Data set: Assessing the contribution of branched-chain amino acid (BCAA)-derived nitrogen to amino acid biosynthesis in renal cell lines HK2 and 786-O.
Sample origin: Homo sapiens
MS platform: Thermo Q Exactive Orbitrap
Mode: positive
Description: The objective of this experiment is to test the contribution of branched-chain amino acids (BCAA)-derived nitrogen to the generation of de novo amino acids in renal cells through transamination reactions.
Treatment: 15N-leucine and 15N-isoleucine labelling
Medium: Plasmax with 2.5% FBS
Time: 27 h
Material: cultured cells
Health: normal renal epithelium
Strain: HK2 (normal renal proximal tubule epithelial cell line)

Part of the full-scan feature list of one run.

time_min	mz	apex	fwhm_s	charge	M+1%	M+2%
3.53	114.032	3.2e5	15	-	-	-
3.53	114.051	2.3e5	8	-	-	-
3.53	152.128	1.5e5	58	-	-	-
3.53	320.294	1.3e5	22	-	-	-
3.53	208.063	1.0e5	9	-	-	-
3.53	147.114	9.7e4	14	-	-	-
3.55	144.138	1.5e5	17	-	-	-
3.55	228.268	1.2e5	48	-	-	-
3.55	307.142	1.1e5	20	-	-	-
3.55	170.096	1.0e5	136	-	-	-
3.55	158.096	9.8e4	20	-	-	-
3.55	167.106	9.8e4	24	-	-	-
3.57	76.039	1.6e5	20	-	-	-
3.57	302.304	1.2e5	14	-	-	-
3.57	166.072	9.5e4	20	-	-	-
3.59	289.256	1.4e5	50	-	-	-
3.59	383.216	1.2e5	34	-	-	-
3.59	300.289	1.1e5	24	-	-	-
3.59	120.075	1.1e5	8	-	-	-
3.61	276.180	6.8e5	18	1	16	-
3.61	131.049	3.6e5	6	-	-	-
3.61	250.042	2.9e5	15	-	-	-
3.61	166.077	2.5e5	10	-	-	-
3.61	397.110	1.3e5	6	-	-	-
3.61	330.059	1.1e5	20	-	-	-
3.61	100.039	1.1e5	20	-	-	-
3.61	406.221	9.9e4	19	-	-	-
3.63	207.112	7.0e5	14	1	14	-
3.63	98.984	5.8e5	6	-	-	-
3.63	190.086	3.6e5	12	-	-	-
3.63	149.059	2.8e5	13	-	-	-
3.63	167.083	2.3e5	10	-	-	-
3.63	494.082	1.6e5	10	-	-	-
3.63	158.092	1.5e5	12	-	-	-
3.63	404.216	1.4e5	12	-	-	-
3.63	164.066	1.2e5	33	-	-	-
3.63	217.056	1.0e5	10	-	-	-
3.63	213.093	1.0e5	26	-	-	-
3.66	118.065	4.5e5	13	-	-	-
3.66	118.049	3.9e5	22	-	-	-
3.66	144.080	3.5e5	13	-	-	-
3.66	204.132	2.2e5	17	-	-	-
3.66	107.049	2.1e5	13	-	-	-
3.66	316.013	1.9e5	14	-	-	-
3.66	237.086	1.6e5	15	-	-	-
3.66	492.085	1.5e5	10	-	-	-
3.66	315.157	1.2e5	20	-	-	-
3.66	195.048	9.5e4	12	-	-	-
3.68	88.075	6.0e5	12	-	-	-
3.68	216.066	5.5e5	22	-	-	-
3.68	210.049	3.8e5	14	-	-	-
3.68	235.080	3.5e5	20	-	-	-
3.68	246.133	2.4e5	17	-	-	-
3.68	275.103	1.5e5	23	-	-	-
3.68	137.081	1.3e5	17	-	-	-
3.68	262.123	1.2e5	51	-	-	-
3.68	173.066	1.0e5	15	-	-	-
3.68	200.200	1.0e5	17	-	-	-
3.68	342.201	9.8e4	22	-	-	-
3.70	164.136	1.5e5	69	-	-	-
3.70	212.086	1.2e5	24	-	-	-
3.70	166.143	1.1e5	17	-	-	-
3.70	253.263	1.0e5	22	-	-	-
3.72	118.086	9.3e5	6	-	-	-
3.72	98.984	5.7e5	5	-	-	-
3.72	228.097	3.9e5	23	-	-	-
3.74	227.138	1.7e5	29	-	-	-
3.74	151.111	1.4e5	32	-	-	-
3.74	611.182	1.2e5	36	-	-	-
3.76	111.116	1.1e6	52	-	-	-
3.76	159.062	3.0e5	15	-	-	-
3.78	141.113	1.1e6	13	-	-	-
3.78	133.099	7.2e5	9	-	-	-
3.78	112.112	5.8e5	13	-	-	-
3.78	139.097	5.4e5	14	-	-	-
3.78	146.081	1.6e5	24	-	-	-
3.78	139.050	1.2e5	16	-	-	-
3.78	129.077	1.0e5	17	-	-	-
3.78	215.077	1.0e5	13	-	-	-
3.83	274.909	1.2e5	20	-	-	-
3.85	128.070	2.0e5	28	-	-	-
3.85	201.123	1.2e5	25	-	-	-
3.87	111.066	1.3e6	14	-	-	-
3.87	137.045	7.1e5	10	-	-	-
3.87	98.984	5.8e5	10	-	-	-
3.87	159.027	5.7e5	16	-	-	-
3.87	171.076	2.2e5	18	-	-	-
3.89	187.107	3.6e5	25	-	-	-
3.89	198.087	3.1e5	22	-	-	-
3.89	200.054	1.0e5	14	-	-	-
3.91	179.048	1.9e5	50	-	-	-
3.91	168.062	1.5e5	19	-	-	-
3.93	148.096	1.9e5	15	-	-	-
3.93	262.164	1.6e5	20	-	-	-
3.93	319.139	1.4e5	23	-	-	-
3.93	187.998	1.1e5	29	-	-	-
3.93	254.172	1.0e5	20	-	-	-
3.95	85.027	1.5e5	16	-	-	-
3.95	204.201	1.2e5	14	-	-	-
3.97	98.984	6.3e5	5	-	-	-
3.97	413.265	1.7e5	23	-	-	-
3.97	348.989	1.5e5	11	-	-	-
3.97	127.086	1.5e5	41	-	-	-
3.97	350.986	1.2e5	19	-	-	-
4.00	309.202	3.4e5	16	1	16	-
4.00	204.154	2.3e5	14	-	-	-
4.04	84.044	1.3e6	20	-	-	-
4.04	100.112	1.1e6	8	-	-	-
4.04	86.096	1.1e6	6	-	-	-
4.04	112.050	8.3e5	16	-	-	-
4.04	405.198	3.1e5	132	-	-	-
4.04	121.072	2.7e5	9	-	-	-
4.04	316.187	1.2e5	15	-	-	-
4.04	338.265	1.1e5	34	-	-	-
4.06	141.113	1.3e6	61	1	8	-
4.06	102.091	4.1e5	14	-	-	-
4.06	310.234	3.8e5	55	-	-	-
4.06	102.066	3.5e5	13	-	-	-
4.06	250.079	3.2e5	15	-	-	-
4.06	614.481	1.4e5	33	-	-	-
4.06	225.134	1.0e5	32	-	-	-
4.08	88.075	7.4e5	23	-	-	-
4.08	155.046	1.2e5	39	-	-	-
4.08	237.195	1.2e5	29	-	-	-
4.10	176.065	1.5e5	16	-	-	-
4.10	237.169	1.3e5	16	-	-	-
4.12	107.070	2.3e5	53	-	-	-
4.12	460.099	1.8e5	14	-	-	-
4.12	240.170	1.4e5	42	-	-	-
4.12	302.146	1.2e5	8	-	-	-
4.12	137.079	1.1e5	14	-	-	-
4.12	133.114	1.0e5	10	-	-	-
4.12	204.162	1.0e5	11	-	-	-
4.12	311.237	1.0e5	5	-	-	-
4.12	137.024	9.5e4	10	-	-	-
4.14	141.065	3.1e5	20	-	-	-
4.14	118.072	2.5e5	6	-	-	-
4.14	236.072	2.3e5	19	-	-	-
4.14	106.086	1.7e5	55	-	-	-
4.14	217.055	1.6e5	23	-	-	-
4.14	133.093	1.5e5	8	-	-	-
4.14	275.103	1.4e5	19	-	-	-
4.16	100.112	1.0e6	13	1	13	-
4.16	173.128	5.7e5	13	-	-	-
4.16	174.125	5.3e5	14	-	-	-
4.16	370.232	3.4e5	11	-	-	-
4.16	204.145	2.6e5	11	-	-	-
4.16	461.096	2.0e5	10	-	-	-
4.16	445.163	2.0e5	13	-	-	-
4.16	177.062	1.7e5	9	-	-	-
4.16	106.050	1.4e5	24	-	-	-
4.16	342.201	1.4e5	11	-	-	-
4.18	205.120	9.6e5	11	-	-	-
4.18	148.060	3.8e5	18	-	-	-
4.18	371.229	2.8e5	9	-	-	-
4.18	138.122	2.6e5	15	-	-	-
4.18	459.098	2.1e5	11	-	-	-
4.18	315.157	1.8e5	11	-	-	-
4.18	217.117	1.7e5	29	-	-	-
4.18	115.075	1.6e5	10	-	-	-
4.18	306.180	1.3e5	6	-	-	-
4.18	220.177	1.3e5	11	-	-	-
4.18	213.093	1.1e5	16	-	-	-
4.21	98.984	6.7e5	16	-	-	-
4.21	250.050	5.6e5	20	-	-	-
4.21	195.087	2.7e5	11	-	-	-
4.21	87.099	2.1e5	38	-	-	-
4.21	214.098	1.8e5	10	-	-	-
4.21	193.094	1.7e5	42	-	-	-
4.21	418.315	1.3e5	10	-	-	-
4.23	116.070	5.4e5	18	-	-	-
4.23	129.102	4.0e5	11	-	-	-
4.23	85.028	3.9e5	17	-	-	-
4.23	131.047	3.1e5	17	-	-	-
4.23	164.076	2.1e5	6	-	-	-
4.23	184.058	1.9e5	8	-	-	-
4.23	192.023	1.7e5	5	-	-	-
4.25	145.049	9.5e5	19	-	-	-
4.25	85.027	5.8e5	17	-	-	-
4.25	133.102	4.1e5	8	-	-	-
4.25	189.086	4.0e5	15	-	-	-
4.25	196.080	2.7e5	11	-	-	-
4.25	223.095	1.8e5	14	-	-	-
4.25	204.359	9.7e4	15	-	-	-
4.27	144.101	6.4e5	19	-	-	-
4.27	512.414	2.4e5	14	-	-	-
4.27	251.174	1.7e5	18	-	-	-
4.27	211.068	1.7e5	12	-	-	-
4.29	204.159	4.7e5	14	-	-	-
4.29	220.181	2.5e5	50	-	-	-
4.29	203.885	9.6e4	15	-	-	-
4.31	118.096	1.3e6	21	-	-	-
4.31	204.151	1.1e6	23	1	15	-
4.31	204.109	9.9e5	22	-	-	-
4.31	163.079	7.0e5	17	-	-	-
4.31	118.120	6.4e5	9	-	-	-
4.31	204.107	5.6e5	18	-	-	-
4.31	419.313	2.0e5	9	-	-	-
4.33	204.204	5.1e5	12	-	-	-
4.33	102.091	4.4e5	10	-	-	-
